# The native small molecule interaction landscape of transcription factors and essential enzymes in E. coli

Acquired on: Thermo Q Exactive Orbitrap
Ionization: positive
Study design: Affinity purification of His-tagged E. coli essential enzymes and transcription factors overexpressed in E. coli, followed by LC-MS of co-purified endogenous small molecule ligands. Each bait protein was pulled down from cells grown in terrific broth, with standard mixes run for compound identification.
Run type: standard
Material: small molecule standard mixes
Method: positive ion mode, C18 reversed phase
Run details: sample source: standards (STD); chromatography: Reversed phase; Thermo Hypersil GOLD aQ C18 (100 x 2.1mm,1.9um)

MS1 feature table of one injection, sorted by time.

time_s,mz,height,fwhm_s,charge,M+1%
249,237.112,1.1e6,6,1,14
249,293.175,8.5e5,6,1,17
249,747.235,7.3e5,10,1,51
249,191.107,4.2e5,6,1,13
249,181.122,3.4e5,6,1,10
251,277.180,1.5e6,4,1,19
251,203.107,1.0e6,4,1,14
251,317.173,8.8e5,4,1,17
251,165.055,8.4e5,4,1,9
251,161.096,8.4e5,4,1,11
251,221.118,4.9e5,4,1,13
251,299.162,4.4e5,4,1,17
255,295.191,9.1e5,8,1,18
255,363.179,6.2e5,6,1,20
256,265.180,6.0e5,7,1,17
259,415.212,1.2e6,6,1,26
260,402.135,7.8e5,7,1,25
260,195.102,6.3e5,6,1,12
261,293.175,1.4e6,7,1,19
262,290.082,3.2e6,6,1,20
264,237.149,9.1e5,6,1,15
264,325.202,7.2e5,6,1,20
264,387.194,6.6e5,4,1,20
264,425.187,5.7e5,7,1,29
268,274.274,5.1e6,7,1,18
270,229.180,2.0e7,5,1,14
270,269.172,1.5e7,5,1,14
270,347.115,3.3e6,5,1,17
270,247.190,3.2e6,5,1,14
270,290.269,1.5e6,6,1,17
270,280.097,1.4e6,5,1,21
270,155.143,8.7e5,5,1,12
270,547.293,8.1e5,4,1,28
270,331.143,7.9e5,5,1,16
270,173.154,5.8e5,5,1,12
270,295.169,4.0e5,5,1,15
270,337.086,3.9e5,5,1,16
270,187.169,3.7e5,5,-,-
270,273.187,3.5e5,5,1,12
270,315.165,3.5e5,4,1,23
270,360.123,3.2e5,5,1,18
271,395.364,5.9e6,5,1,27
271,354.285,7.3e5,5,1,17
271,239.071,4.9e5,36,1,16
272,230.248,5.1e6,6,1,15
274,258.279,5.0e5,8,1,16
274,277.180,3.2e5,6,1,19
275,235.170,2.5e6,5,1,16
275,195.175,8.5e5,5,1,13
278,249.185,7.9e5,5,1,17
279,291.102,4.9e5,4,1,21
281,251.162,4.5e7,5,1,14
281,511.272,5.7e6,4,1,30
281,541.305,3.9e6,4,1,29
281,190.964,2.5e6,5,1,3
281,479.334,1.4e6,4,1,30
281,547.248,1.3e6,4,1,32
281,331.143,6.0e5,5,1,16
281,373.131,6.0e5,4,1,18
281,557.277,5.9e5,4,1,29
281,234.990,4.7e5,4,-,-
281,208.974,3.9e5,5,-,-
281,525.327,3.8e5,4,1,43
281,509.276,3.5e5,4,1,23
281,361.113,3.4e5,5,1,17
281,174.991,3.4e5,5,-,-
281,281.172,3.4e5,5,1,19
291,301.141,3.7e6,7,1,18
291,279.160,2.1e6,7,1,18
291,205.086,1.3e6,6,1,14
291,379.084,4.2e5,7,1,19
303,452.161,7.2e5,6,1,28
305,302.306,1.0e6,9,1,19
306,318.301,3.9e5,9,1,18
309,309.204,1.4e6,6,1,17
309,199.170,5.3e5,7,1,12
320,228.233,6.2e5,11,1,15
322,401.290,2.1e6,6,1,24
322,441.283,8.6e5,6,1,24
323,592.542,6.5e5,6,1,40
328,223.064,7.0e5,7,-,-
328,237.080,4.6e5,8,-,-
330,427.246,8.8e5,6,1,26
330,407.280,8.7e5,6,1,26
330,429.262,8.6e5,15,1,25
330,405.264,3.6e5,6,1,26
336,285.243,2.9e6,5,1,19
336,325.235,2.7e6,5,1,18
336,303.253,1.0e6,5,1,18
337,468.390,6.2e5,10,1,30
337,512.416,5.7e5,11,1,30
337,556.443,4.1e5,12,1,33
337,424.364,3.5e5,9,1,25
340,389.269,8.8e5,12,1,28
344,427.246,8.3e5,7,1,26
344,405.264,3.3e5,5,1,27
348,637.306,4.4e6,4,1,37
348,654.332,1.0e6,4,1,39
348,659.288,8.2e5,4,1,33
348,475.298,6.2e5,12,1,29
349,371.101,3.5e5,7,1,25
351,382.441,8.2e5,6,1,28
353,482.406,1.2e6,10,1,29
353,526.432,9.9e5,10,1,31
353,438.379,7.9e5,10,1,29
353,570.458,6.7e5,10,1,34
353,614.484,4.6e5,10,1,33
354,443.335,4.9e5,10,1,25
357,321.261,4.8e5,57,-,-
357,339.272,4.4e5,77,1,22
358,299.062,1.2e6,5,-,-
358,297.083,1.0e6,5,-,-
358,281.051,3.5e5,5,-,-
359,256.264,4.0e6,6,1,17
367,584.473,4.0e5,10,1,35
368,353.266,2.2e7,5,1,21
368,313.273,1.8e7,5,1,21
368,331.284,7.3e6,5,1,20
368,431.209,1.6e6,5,1,22
368,239.237,1.5e6,7,1,17
368,341.287,8.3e5,89,1,22
368,379.262,7.7e5,7,1,22
368,271.263,5.2e5,7,1,17
368,374.307,4.9e5,6,1,20
368,226.951,4.9e5,5,-,-
368,257.247,4.2e5,8,1,19
368,348.311,4.1e5,5,1,20
368,357.281,3.4e5,8,1,23
369,496.421,7.7e5,10,1,29
369,452.394,6.1e5,10,1,28
369,540.447,5.8e5,10,1,33
370,282.279,2.2e6,10,1,20
373,518.369,4.6e5,5,1,28
373,315.162,3.2e5,5,-,-
374,379.282,4.9e6,5,1,23
374,357.300,2.7e6,5,1,24
374,339.289,2.3e6,5,1,22
374,265.252,1.2e6,6,1,17
374,323.277,7.2e5,81,1,21
374,247.242,5.0e5,6,1,18
374,411.219,4.1e5,5,1,27
374,374.326,3.2e5,5,1,22
376,457.352,9.9e5,5,1,27
376,497.345,5.3e5,5,1,30
378,226.951,5.7e5,4,-,-
383,371.101,1.4e6,6,1,28
383,338.342,9.9e5,7,1,24
383,355.070,7.9e5,6,1,26
383,478.178,4.1e5,5,1,41
387,355.302,4.6e5,70,-,-
389,619.376,2.5e6,5,1,43
389,329.177,1.9e6,7,1,18
389,311.167,1.3e6,7,1,18
389,365.285,8.8e5,51,1,21
389,343.193,8.8e5,8,1,20
389,271.263,6.7e5,7,1,16
389,597.394,1.1e7,5,1,41
389,596.386,1.8e6,5,-,-
389,299.200,3.3e5,5,2,44
391,284.295,3.8e6,6,1,21
392,517.308,3.4e5,6,1,32
393,557.209,7.7e5,6,1,23
395,310.310,6.1e5,8,-,-
396,325.292,9.3e6,55,1,22
396,379.300,6.0e5,39,1,23
397,381.297,3.3e7,6,1,23
397,341.305,2.3e7,6,1,23
397,359.315,1.2e7,6,1,23
397,459.240,2.1e6,7,1,28
397,267.268,1.7e6,6,1,21
397,376.342,1.0e6,6,1,25
397,407.293,7.8e5,7,1,26
397,285.278,7.4e5,6,1,20
397,299.294,7.1e5,7,1,25
397,712.644,5.6e5,6,1,48
397,402.338,5.0e5,6,1,28
397,449.211,3.5e5,7,1,24
397,413.235,3.3e5,6,1,22
402,391.284,2.1e7,6,1,26
402,413.266,1.5e7,6,1,26
402,279.159,2.6e6,6,1,16
402,436.342,1.1e6,6,1,32
402,491.209,8.7e5,5,1,27
402,167.034,8.1e5,5,-,-
402,803.543,5.1e5,4,1,51
402,163.039,3.8e5,6,-,-
404,371.315,8.9e5,6,1,23
405,393.299,5.2e5,5,1,27
405,552.196,4.1e5,5,1,54
407,369.318,5.4e5,60,-,-
408,489.313,8.0e5,5,1,32
409,459.302,1.2e6,6,1,31
416,585.240,2.9e6,5,1,22
416,590.196,8.4e5,5,1,20
417,339.198,1.4e6,6,1,20
417,357.208,9.7e5,7,1,21
417,371.224,7.7e5,7,1,22
417,299.294,5.3e5,7,1,21
418,312.326,5.9e5,7,1,19
420,367.300,3.9e5,55,1,23
